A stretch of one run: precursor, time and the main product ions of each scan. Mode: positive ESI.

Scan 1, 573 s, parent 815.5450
x:76.9347 | height:90
x:78.9140 | height:88
x:143.0240 | height:95
x:184.0712 | height:182
x:186.9496 | height:91
x:298.1327 | height:101
x:305.2451 | height:107
x:537.3896 | height:999
x:538.3118 | height:95
x:538.3963 | height:528

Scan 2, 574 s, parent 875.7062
x:329.2076 | height:76
x:361.2337 | height:76
x:361.3062 | height:264
x:362.3079 | height:107
x:363.2496 | height:140
x:365.1324 | height:85
x:537.3934 | height:999
x:538.3950 | height:307
x:539.3957 | height:131
x:605.5740 | height:87

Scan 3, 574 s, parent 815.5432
x:161.0284 | height:118
x:184.0718 | height:128
x:205.2246 | height:150
x:301.1706 | height:126
x:303.1875 | height:120
x:345.2010 | height:126
x:537.3931 | height:999
x:538.3983 | height:389
x:539.4004 | height:205
x:630.5558 | height:122

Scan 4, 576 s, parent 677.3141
x:87.0438 | height:99
x:166.0695 | height:139
x:227.1382 | height:101
x:325.9082 | height:104
x:381.2221 | height:104
x:455.2043 | height:138
x:531.4268 | height:118
x:537.3939 | height:999
x:538.3982 | height:425
x:539.4020 | height:166

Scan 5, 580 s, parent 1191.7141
x:87.0456 | height:82
x:161.1319 | height:82
x:372.8575 | height:86
x:455.1783 | height:88
x:537.3930 | height:999
x:538.3981 | height:433
x:539.3929 | height:105
x:595.3641 | height:102
x:599.5108 | height:129
x:621.5685 | height:85

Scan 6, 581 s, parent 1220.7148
x:291.0175 | height:69
x:392.1953 | height:75
x:447.3256 | height:73
x:503.4008 | height:68
x:537.3978 | height:999
x:538.3967 | height:349
x:539.3968 | height:205
x:577.3373 | height:91
x:708.5100 | height:79
x:891.5266 | height:68

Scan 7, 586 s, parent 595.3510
x:80.9481 | height:76
x:111.0493 | height:83
x:335.2099 | height:84
x:378.9811 | height:78
x:495.4688 | height:72
x:537.3926 | height:999
x:537.4750 | height:74
x:538.3997 | height:410
x:539.3992 | height:99
x:540.3849 | height:77

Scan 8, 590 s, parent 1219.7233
x:317.1192 | height:104
x:354.1377 | height:104
x:381.1992 | height:98
x:526.7499 | height:107
x:537.3935 | height:999
x:538.3978 | height:518
x:538.4617 | height:209
x:539.3961 | height:107
x:564.9428 | height:109
x:587.4975 | height:105

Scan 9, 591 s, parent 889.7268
x:89.0561 | height:56
x:108.0451 | height:54
x:330.2170 | height:56
x:371.2092 | height:55
x:375.3197 | height:330
x:376.3331 | height:63
x:377.2707 | height:103
x:537.3939 | height:999
x:538.3940 | height:166
x:771.3531 | height:55

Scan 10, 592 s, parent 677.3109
x:54.0121 | height:178
x:103.0200 | height:141
x:337.2473 | height:162
x:345.3115 | height:155
x:414.3542 | height:157
x:537.3922 | height:999
x:537.4869 | height:143
x:538.2891 | height:192
x:538.4003 | height:474
x:643.3025 | height:171

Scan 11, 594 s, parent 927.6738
x:125.0229 | height:37
x:413.2636 | height:96
x:414.2697 | height:59
x:537.3946 | height:999
x:537.4741 | height:34
x:538.0927 | height:35
x:538.3982 | height:416
x:539.3980 | height:138
x:540.3994 | height:43
x:599.4293 | height:60

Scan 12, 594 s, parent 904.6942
x:133.0870 | height:195
x:177.1150 | height:152
x:375.3227 | height:128
x:389.3060 | height:108
x:391.2763 | height:92
x:537.3959 | height:999
x:538.3989 | height:272
x:539.4005 | height:109
x:605.5452 | height:146
x:904.6968 | height:150

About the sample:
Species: Mus musculus
MS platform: maXis
Preparation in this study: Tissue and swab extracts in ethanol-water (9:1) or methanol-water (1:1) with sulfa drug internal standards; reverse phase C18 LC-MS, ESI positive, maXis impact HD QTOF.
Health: healthy
Method: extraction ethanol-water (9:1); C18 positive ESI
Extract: ethanol-water (9:1)
Sex: female
Genotype: specific pathogen free
Data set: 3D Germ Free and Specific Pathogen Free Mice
